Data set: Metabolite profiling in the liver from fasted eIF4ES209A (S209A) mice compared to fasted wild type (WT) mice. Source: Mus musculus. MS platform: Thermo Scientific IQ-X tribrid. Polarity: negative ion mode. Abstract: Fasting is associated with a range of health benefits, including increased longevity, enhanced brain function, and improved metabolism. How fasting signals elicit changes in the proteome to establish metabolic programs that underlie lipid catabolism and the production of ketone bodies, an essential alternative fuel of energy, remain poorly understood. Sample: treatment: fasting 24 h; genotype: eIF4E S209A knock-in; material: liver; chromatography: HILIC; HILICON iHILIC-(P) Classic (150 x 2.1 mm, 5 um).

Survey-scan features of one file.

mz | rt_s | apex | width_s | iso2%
214.108 | 130 | 2.0e5 | 6 | -
146.028 | 130 | 1.5e5 | 4 | -
131.035 | 130 | 1.5e5 | 6 | -
573.291 | 130 | 1.4e5 | 4 | -
152.535 | 130 | 1.4e5 | 8 | -
144.067 | 131 | 3.5e6 | 6 | -
87.045 | 131 | 7.8e5 | 8 | -
74.025 | 131 | 4.9e5 | 6 | -
251.104 | 131 | 4.6e5 | 6 | -
180.034 | 131 | 4.2e5 | 8 | -
243.160 | 131 | 3.6e5 | 6 | -
253.144 | 131 | 2.6e5 | 5 | -
224.166 | 131 | 2.5e5 | 6 | -
279.135 | 131 | 1.3e5 | 6 | -
186.077 | 133 | 1.5e5 | 6 | -
133.992 | 137 | 1.4e5 | 12 | -
296.617 | 139 | 5.2e5 | 14 | -
146.908 | 139 | 2.0e5 | 8 | -
212.002 | 143 | 6.4e5 | 8 | 4
121.041 | 148 | 4.2e6 | 9 | -
137.036 | 153 | 2.6e5 | 11 | -
103.040 | 156 | 5.8e6 | 6 | 1
142.051 | 156 | 3.5e5 | 12 | -
110.976 | 157 | 2.1e5 | 8 | -
103.040 | 159 | 6.4e6 | 8 | 1
217.119 | 159 | 3.5e5 | 16 | -
162.023 | 161 | 3.4e5 | 9 | 10
113.036 | 161 | 2.6e5 | 8 | 2
163.018 | 164 | 9.0e5 | 9 | 4
115.040 | 164 | 5.6e5 | 9 | -
136.007 | 164 | 3.3e5 | 9 | 4
87.009 | 164 | 2.9e5 | 8 | -
82.954 | 164 | 2.0e5 | 8 | -
151.051 | 164 | 1.3e5 | 8 | -
258.146 | 168 | 2.2e5 | 13 | -
134.047 | 170 | 1.8e6 | 11 | -
248.079 | 170 | 4.1e5 | 9 | -
283.082 | 170 | 3.8e5 | 11 | 2
296.617 | 172 | 7.5e5 | 14 | -
229.144 | 175 | 1.6e5 | 12 | -
131.071 | 178 | 2.7e5 | 11 | -
130.051 | 178 | 2.4e5 | 11 | -
325.107 | 178 | 1.6e5 | 14 | 4
73.029 | 179 | 8.7e5 | 9 | -
132.012 | 181 | 1.2e6 | 11 | 4
129.019 | 186 | 3.6e5 | 12 | -
165.019 | 186 | 3.0e5 | 28 | -
89.024 | 186 | 1.5e5 | 24 | -
191.020 | 186 | 1.4e5 | 21 | -
166.054 | 187 | 1.5e6 | 37 | 5
187.109 | 187 | 1.1e6 | 10 | -
188.093 | 187 | 9.9e5 | 10 | -
135.945 | 187 | 3.9e5 | 103 | -
227.067 | 187 | 1.9e5 | 7 | 19
253.086 | 187 | 1.9e5 | 17 | -
215.104 | 187 | 1.9e5 | 10 | -
169.098 | 187 | 1.8e5 | 38 | -
232.119 | 187 | 1.5e5 | 13 | -
91.030 | 187 | 1.5e5 | 106 | -
166.018 | 190 | 6.4e6 | 12 | 5
111.020 | 190 | 5.3e5 | 9 | -
126.905 | 191 | 2.1e5 | 9 | -
115.004 | 193 | 1.9e5 | 7 | -
281.099 | 196 | 2.3e5 | 9 | -
103.040 | 197 | 2.1e7 | 4 | 1
218.103 | 197 | 2.4e6 | 12 | 1
88.040 | 197 | 1.7e5 | 16 | -
210.044 | 197 | 1.5e5 | 9 | -
103.040 | 200 | 2.2e7 | 9 | 1
178.018 | 210 | 8.7e5 | 14 | 5
89.027 | 213 | 1.8e5 | 15 | -
181.051 | 213 | 1.5e5 | 12 | -
89.024 | 214 | 1.9e7 | 9 | 1
90.028 | 214 | 7.5e5 | 11 | -
187.042 | 214 | 3.6e5 | 11 | 1
197.032 | 217 | 5.8e5 | 11 | -
89.024 | 219 | 8.7e6 | 8 | -
160.061 | 220 | 1.9e5 | 9 | -
91.022 | 224 | 3.6e5 | 11 | -
135.945 | 224 | 1.9e5 | 79 | -
93.001 | 224 | 1.4e5 | 50 | -
89.025 | 225 | 2.6e6 | 6 | -
205.065 | 225 | 2.4e5 | 11 | 4
91.022 | 227 | 3.6e5 | 19 | -
302.066 | 230 | 2.6e5 | 11 | 32
134.047 | 231 | 8.0e6 | 14 | -
309.095 | 231 | 8.8e5 | 12 | 1
533.186 | 231 | 6.2e5 | 11 | 4
266.090 | 231 | 3.3e5 | 12 | 1
135.044 | 231 | 1.4e5 | 14 | -
199.038 | 234 | 1.8e5 | 11 | -
152.002 | 238 | 3.1e6 | 9 | 4
89.024 | 238 | 8.9e5 | 6 | -
119.035 | 238 | 6.4e5 | 11 | -
215.129 | 241 | 3.0e5 | 12 | -
112.052 | 241 | 2.3e5 | 9 | -
91.040 | 242 | 6.4e5 | 5 | -
160.062 | 245 | 1.5e6 | 9 | 1
91.040 | 245 | 1.1e6 | 8 | -
71.014 | 245 | 1.8e5 | 9 | -
274.112 | 247 | 1.0e6 | 9 | 4
166.054 | 247 | 9.6e5 | 47 | 1
91.022 | 247 | 3.7e5 | 103 | -
196.134 | 247 | 2.1e5 | 9 | -
128.035 | 247 | 1.5e5 | 12 | -
130.931 | 247 | 1.5e5 | 50 | -
243.062 | 255 | 5.9e6 | 11 | 1
111.020 | 255 | 4.7e6 | 11 | -
116.035 | 255 | 9.1e5 | 11 | -
279.039 | 255 | 5.6e5 | 9 | 32
487.132 | 255 | 4.8e5 | 8 | 5
74.025 | 255 | 2.8e5 | 17 | -
200.056 | 255 | 2.2e5 | 9 | -
286.068 | 255 | 1.6e5 | 9 | -
110.025 | 255 | 1.4e5 | 11 | -
116.929 | 255 | 1.4e5 | 36 | -
155.010 | 256 | 2.1e5 | 9 | -
454.150 | 256 | 1.7e5 | 11 | 3
129.019 | 258 | 1.6e6 | 11 | 1
191.020 | 258 | 1.5e6 | 9 | 1
89.024 | 259 | 4.2e5 | 6 | -
103.015 | 261 | 2.1e5 | 8 | -
369.061 | 262 | 3.9e5 | 11 | 3
124.991 | 264 | 5.8e6 | 11 | 5
94.981 | 264 | 2.8e5 | 106 | -
164.072 | 267 | 2.3e6 | 9 | -
135.031 | 267 | 1.8e6 | 9 | -
128.035 | 272 | 5.9e6 | 11 | 1
144.030 | 272 | 1.4e5 | 9 | -
193.072 | 273 | 1.2e6 | 11 | 1
189.088 | 275 | 2.1e5 | 9 | -
119.035 | 278 | 3.0e5 | 9 | -
196.073 | 280 | 5.7e5 | 9 | 1
217.083 | 280 | 4.0e5 | 9 | -
189.040 | 283 | 1.1e6 | 9 | 1
146.046 | 283 | 6.3e5 | 8 | 1
231.099 | 284 | 3.1e5 | 9 | -
75.009 | 286 | 1.4e5 | 9 | -
89.024 | 287 | 4.0e5 | 8 | -
187.072 | 292 | 3.3e6 | 9 | 1
357.089 | 292 | 3.0e6 | 12 | 4
103.015 | 292 | 5.0e5 | 8 | -
178.041 | 292 | 2.2e5 | 11 | -
201.113 | 292 | 1.5e5 | 11 | -
715.185 | 294 | 1.5e5 | 9 | 14
130.087 | 298 | 5.2e6 | 9 | -
80.917 | 300 | 7.9e5 | 6 | -
222.765 | 300 | 2.0e5 | 8 | -
270.946 | 300 | 1.8e5 | 6 | -
272.944 | 300 | 1.7e5 | 6 | -
224.763 | 300 | 1.5e5 | 8 | -
185.022 | 301 | 1.2e6 | 9 | 1
78.919 | 301 | 7.1e5 | 8 | -
142.917 | 301 | 2.1e5 | 8 | -
140.919 | 301 | 2.0e5 | 8 | -
169.850 | 301 | 1.4e5 | 15 | -
199.072 | 303 | 2.0e5 | 9 | -
169.098 | 305 | 1.4e5 | 42 | -
155.046 | 306 | 2.0e6 | 8 | -
116.072 | 306 | 1.2e6 | 9 | -
178.072 | 306 | 4.7e5 | 9 | -
267.073 | 309 | 4.0e6 | 9 | 1
135.031 | 309 | 1.7e5 | 9 | -
123.902 | 309 | 1.6e5 | 11 | -
686.141 | 311 | 1.2e6 | 9 | 8
342.567 | 311 | 6.4e5 | 9 | -
408.090 | 311 | 1.5e5 | 8 | 7
130.087 | 314 | 2.9e6 | 9 | -
216.099 | 314 | 2.3e5 | 11 | 6
151.026 | 317 | 5.9e6 | 11 | -
148.044 | 320 | 6.3e5 | 9 | 4
152.996 | 322 | 3.3e5 | 11 | -
163.061 | 323 | 1.1e6 | 8 | 1
140.072 | 323 | 1.5e5 | 43 | -
173.057 | 326 | 5.9e5 | 9 | 3
165.019 | 326 | 2.4e5 | 67 | -
203.082 | 331 | 9.0e5 | 8 | -
175.072 | 331 | 1.8e5 | 16 | -
259.130 | 332 | 1.5e5 | 8 | -
96.970 | 334 | 5.9e5 | 6 | -
179.056 | 336 | 1.2e6 | 9 | 1
134.895 | 336 | 9.4e5 | 8 | -
136.892 | 336 | 3.1e5 | 25 | -
132.868 | 339 | 4.7e5 | 22 | -
134.865 | 339 | 4.5e5 | 19 | -
169.834 | 339 | 2.0e5 | 17 | -
167.837 | 339 | 1.5e5 | 17 | -
136.863 | 339 | 1.4e5 | 20 | -
243.062 | 340 | 1.7e5 | 12 | -
216.099 | 342 | 1.0e6 | 11 | 1
187.098 | 342 | 9.1e5 | 9 | -
102.056 | 342 | 1.7e5 | 14 | -
135.030 | 343 | 1.3e6 | 9 | -
173.009 | 345 | 1.2e6 | 11 | 1
99.009 | 345 | 3.4e5 | 17 | -
163.025 | 345 | 2.8e5 | 8 | -
103.004 | 345 | 2.1e5 | 8 | -
111.009 | 345 | 1.9e5 | 17 | -
142.999 | 345 | 1.7e5 | 14 | -
145.014 | 345 | 1.5e5 | 11 | -
167.013 | 345 | 1.4e5 | 8 | -
96.970 | 346 | 2.2e6 | 9 | 36
256.059 | 346 | 8.3e5 | 11 | 32
322.046 | 346 | 7.7e5 | 6 | 4
279.040 | 346 | 5.0e5 | 6 | 9
246.057 | 346 | 3.3e5 | 17 | 35
226.039 | 346 | 1.8e5 | 8 | -
226.996 | 348 | 1.7e6 | 17 | 34
80.965 | 348 | 4.8e5 | 9 | -
110.976 | 348 | 3.4e5 | 8 | -
208.986 | 348 | 2.6e5 | 22 | 33
181.029 | 348 | 1.4e5 | 14 | -
220.083 | 349 | 4.6e5 | 8 | -
131.046 | 349 | 4.2e5 | 8 | -
88.040 | 351 | 6.5e5 | 6 | -
217.108 | 353 | 3.0e5 | 8 | -
116.072 | 354 | 2.9e6 | 9 | -
248.114 | 354 | 1.7e6 | 9 | 1
88.040 | 354 | 6.3e5 | 11 | -
284.091 | 354 | 3.4e5 | 8 | 32
151.061 | 357 | 8.2e5 | 9 | 1
165.040 | 359 | 1.7e6 | 8 | 1
283.068 | 360 | 9.7e5 | 9 | 2
114.056 | 364 | 5.0e5 | 5 | -
123.902 | 364 | 1.7e5 | 19 | -
332.171 | 364 | 1.5e5 | 9 | -
189.077 | 364 | 1.3e5 | 9 | -
89.024 | 365 | 3.0e5 | 9 | -
135.030 | 367 | 5.4e6 | 9 | 1
75.009 | 367 | 2.4e5 | 9 | -
114.056 | 368 | 2.0e6 | 9 | -
282.084 | 373 | 7.4e5 | 9 | 1
167.021 | 376 | 3.5e6 | 9 | 1
335.049 | 376 | 8.1e5 | 9 | 2
230.103 | 376 | 4.8e5 | 8 | -
288.145 | 379 | 5.2e5 | 8 | 2
145.051 | 379 | 5.1e5 | 8 | -
180.067 | 381 | 1.0e6 | 9 | -
784.150 | 382 | 1.8e6 | 9 | 8
330.131 | 382 | 5.1e5 | 8 | 2
391.572 | 382 | 3.6e5 | 9 | -
228.088 | 382 | 1.5e5 | 14 | -
348.087 | 384 | 2.5e5 | 9 | 4
305.045 | 384 | 1.9e5 | 12 | 4
245.043 | 385 | 2.0e6 | 6 | 2
157.037 | 385 | 7.8e5 | 9 | -
147.030 | 387 | 4.3e5 | 37 | 1
173.082 | 387 | 4.0e5 | 8 | -
179.056 | 387 | 1.8e5 | 9 | -
256.050 | 387 | 1.4e5 | 8 | 4
222.098 | 390 | 4.6e5 | 9 | -
203.104 | 390 | 1.8e5 | 9 | -
101.024 | 391 | 1.1e6 | 9 | 1
73.029 | 391 | 1.4e5 | 9 | -
195.051 | 394 | 2.8e7 | 10 | 2
391.109 | 394 | 7.9e5 | 9 | 4
177.040 | 396 | 5.7e5 | 10 | 1
102.056 | 396 | 4.7e5 | 4 | 1
165.034 | 396 | 3.3e5 | 9 | 5
94.981 | 396 | 1.8e5 | 10 | -
75.009 | 396 | 1.7e5 | 6 | -
195.043 | 397 | 1.5e5 | 14 | -
102.056 | 399 | 1.1e6 | 9 | -
376.136 | 406 | 1.7e5 | 9 | -
348.087 | 408 | 8.9e5 | 8 | 4
347.103 | 408 | 3.2e5 | 8 | -
165.040 | 410 | 5.8e5 | 11 | 1
308.099 | 410 | 3.6e5 | 8 | 2
165.019 | 411 | 2.6e5 | 21 | -
320.092 | 411 | 2.1e5 | 9 | 4
123.902 | 413 | 3.0e5 | 16 | 50
371.083 | 413 | 2.4e5 | 9 | 3
191.020 | 414 | 3.2e5 | 14 | 1
115.004 | 416 | 8.1e5 | 6 | 1
129.019 | 416 | 4.9e5 | 15 | 1
87.009 | 416 | 2.7e5 | 17 | -
175.025 | 417 | 1.1e7 | 12 | 1
174.017 | 417 | 5.1e5 | 15 | -
115.004 | 419 | 6.0e5 | 6 | 1
383.114 | 419 | 2.7e5 | 9 | 4
124.007 | 420 | 2.5e7 | 6 | -
300.040 | 422 | 4.2e5 | 10 | 4
118.051 | 423 | 2.5e5 | 9 | -
124.007 | 425 | 3.6e7 | 9 | 5
249.022 | 425 | 4.3e6 | 12 | 9
499.051 | 425 | 1.8e6 | 10 | 18
79.957 | 425 | 1.3e6 | 9 | -
572.080 | 425 | 9.9e5 | 9 | 5
125.011 | 425 | 8.3e5 | 12 | -
749.081 | 425 | 8.2e5 | 10 | 30
624.066 | 425 | 7.4e5 | 10 | 23
874.095 | 425 | 6.2e5 | 9 | 36
125.007 | 425 | 2.6e5 | 12 | -
999.110 | 425 | 1.6e5 | 6 | -
288.120 | 426 | 1.2e6 | 9 | 2
413.135 | 426 | 4.5e5 | 9 | 3
143.556 | 426 | 1.4e5 | 9 | -
253.057 | 432 | 1.3e5 | 11 | -
112.988 | 434 | 1.3e5 | 9 | -
94.981 | 435 | 4.7e5 | 15 | -
113.025 | 435 | 4.7e5 | 14 | -
195.051 | 437 | 1.3e7 | 12 | 1
129.019 | 437 | 5.1e5 | 26 | 1
101.024 | 437 | 4.1e5 | 24 | -
88.040 | 437 | 3.2e5 | 5 | -
159.030 | 437 | 2.5e5 | 9 | -
399.095 | 437 | 1.7e5 | 6 | -
87.009 | 437 | 1.4e5 | 6 | -
71.014 | 437 | 1.4e5 | 12 | -
179.056 | 438 | 2.0e5 | 12 | -
143.035 | 438 | 1.6e5 | 15 | -
195.059 | 438 | 1.4e5 | 12 | -
88.040 | 441 | 4.9e6 | 11 | -
189.077 | 441 | 1.9e5 | 8 | -
146.046 | 441 | 1.8e5 | 9 | -
125.018 | 443 | 3.2e6 | 9 | 4
307.115 | 443 | 5.4e5 | 9 | 2
228.081 | 443 | 4.5e5 | 9 | 5
169.008 | 443 | 1.5e5 | 11 | 15
187.072 | 443 | 1.5e5 | 9 | -
267.072 | 443 | 1.4e5 | 8 | -
88.040 | 444 | 4.1e6 | 6 | -
246.098 | 444 | 5.7e5 | 8 | -
98.007 | 444 | 5.2e5 | 6 | -
130.062 | 444 | 4.6e5 | 8 | -
242.080 | 444 | 1.4e5 | 8 | -
171.006 | 446 | 2.3e6 | 9 | -
154.062 | 446 | 8.6e5 | 14 | -
318.096 | 446 | 5.9e5 | 9 | 2
256.096 | 446 | 3.1e5 | 9 | -
197.022 | 446 | 2.5e5 | 8 | -
387.165 | 446 | 1.5e5 | 8 | -
116.035 | 447 | 1.4e5 | 12 | -
202.072 | 451 | 6.1e5 | 9 | -
249.055 | 451 | 1.6e5 | 9 | 6
108.013 | 451 | 1.5e5 | 8 | -
664.117 | 452 | 9.8e5 | 8 | 6
860.195 | 452 | 1.6e5 | 6 | 18
286.060 | 454 | 1.5e7 | 10 | 4
166.018 | 454 | 2.2e6 | 10 | 4
573.128 | 454 | 9.1e5 | 8 | 9
147.030 | 454 | 6.9e5 | 33 | 1
191.020 | 454 | 4.2e5 | 15 | 1
331.555 | 454 | 2.1e5 | 7 | -
87.009 | 455 | 1.9e5 | 18 | -
187.061 | 455 | 1.7e5 | 9 | -
633.123 | 456 | 1.2e6 | 7 | 7
346.056 | 458 | 2.1e7 | 10 | 2
693.118 | 458 | 2.4e6 | 7 | 5
145.062 | 459 | 1.5e7 | 9 | 1
127.051 | 459 | 1.4e6 | 9 | -
324.094 | 459 | 5.3e5 | 9 | 2
99.045 | 459 | 3.1e5 | 6 | -
593.144 | 459 | 2.3e5 | 9 | 9
131.046 | 459 | 1.9e5 | 10 | -
109.041 | 459 | 1.4e5 | 9 | -
161.046 | 461 | 3.1e6 | 9 | 1
653.139 | 461 | 2.3e6 | 9 | 7
74.025 | 461 | 1.4e5 | 12 | -
306.076 | 462 | 2.3e7 | 9 | 4
152.535 | 462 | 1.1e6 | 9 | -
272.089 | 462 | 2.5e5 | 9 | -
613.161 | 462 | 2.2e5 | 6 | 10
110.985 | 464 | 2.1e6 | 9 | -
78.959 | 464 | 1.4e6 | 7 | -
145.051 | 464 | 3.5e5 | 7 | -
969.186 | 465 | 2.4e5 | 6 | 14
188.056 | 467 | 6.7e6 | 9 | 1
170.046 | 467 | 3.5e5 | 9 | -
146.046 | 468 | 8.1e6 | 10 | 1
662.102 | 468 | 2.2e6 | 9 | -
540.054 | 468 | 1.8e6 | 9 | 4
128.035 | 468 | 1.3e6 | 12 | 1
102.056 | 468 | 6.4e5 | 6 | -
264.041 | 468 | 5.3e5 | 9 | 4
809.155 | 468 | 2.1e5 | 7 | 8
102.056 | 471 | 5.6e5 | 13 | -
121.041 | 473 | 7.4e5 | 26 | -
166.029 | 473 | 2.0e5 | 9 | -
193.035 | 474 | 5.6e5 | 12 | 2
103.004 | 474 | 2.5e5 | 12 | -
232.083 | 474 | 1.4e5 | 9 | -
195.051 | 476 | 1.3e6 | 11 | 1
104.035 | 476 | 4.6e5 | 8 | -
165.019 | 476 | 3.7e5 | 23 | -
200.056 | 476 | 2.0e5 | 8 | -
129.019 | 476 | 1.5e5 | 24 | -
74.025 | 477 | 1.2e6 | 8 | -
254.982 | 477 | 6.7e5 | 9 | 4
175.025 | 477 | 1.8e5 | 17 | -
205.072 | 479 | 6.2e5 | 9 | -
220.065 | 479 | 2.7e5 | 9 | 5
132.030 | 480 | 4.5e6 | 9 | 1
468.129 | 480 | 2.2e5 | 9 | -
115.004 | 480 | 1.8e5 | 9 | -
174.041 | 482 | 7.0e5 | 9 | -
214.049 | 484 | 1.0e6 | 9 | 2
160.062 | 484 | 9.8e5 | 9 | 1
273.038 | 485 | 2.1e6 | 9 | 2
382.550 | 485 | 1.2e6 | 9 | -
